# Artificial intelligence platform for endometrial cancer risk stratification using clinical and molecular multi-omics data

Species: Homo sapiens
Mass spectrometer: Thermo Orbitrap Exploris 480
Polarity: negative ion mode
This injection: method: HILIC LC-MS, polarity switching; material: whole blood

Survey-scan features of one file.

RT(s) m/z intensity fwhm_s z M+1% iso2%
63 116.929 2.0e7 5 - - -
63 112.999 1.2e7 10 - - -
65 111.020 8.0e6 2 - - -
67 136.007 2.7e7 3 - - -
67 101.024 1.8e7 7 - - -
69 163.018 3.4e7 23 1 6 -
69 136.007 3.1e7 3 1 4 6
69 116.929 3.1e7 11 - - -
71 101.024 1.9e7 9 - - -
72 111.020 3.6e7 12 1 4 -
72 115.077 1.1e7 11 1 7 -
76 136.007 2.5e7 13 - - -
77 101.024 1.7e7 7 - - -
80 129.056 2.0e7 10 - - -
84 83.014 8.1e6 3 - - -
85 116.929 2.4e7 15 - - -
85 87.009 1.5e7 6 - - -
85 273.034 1.0e7 24 - - -
85 425.364 9.9e6 23 1 34 -
86 99.009 1.4e8 3 1 5 -
86 573.453 5.0e7 13 1 38 -
86 445.333 4.9e7 36 1 33 -
86 447.349 2.9e7 16 - - -
86 473.364 2.1e7 14 - - -
86 449.364 2.0e7 13 - - -
86 101.024 1.7e7 13 1 7 -
86 501.395 1.5e7 13 1 35 -
86 111.020 1.4e7 8 - - -
86 549.453 9.9e6 13 - - -
86 520.409 9.1e6 16 - - -
86 595.494 7.8e7 13 1 39 9
86 498.290 4.4e7 9 1 29 4
86 83.014 3.9e7 3 1 5 -
86 171.103 2.2e7 11 1 10 -
86 282.252 2.0e7 13 1 11 -
86 256.236 1.9e7 13 1 10 -
86 489.359 1.7e7 15 - - -
86 521.422 1.7e7 16 1 38 -
86 149.061 1.3e7 9 1 13 -
86 263.129 8.5e6 7 1 19 -
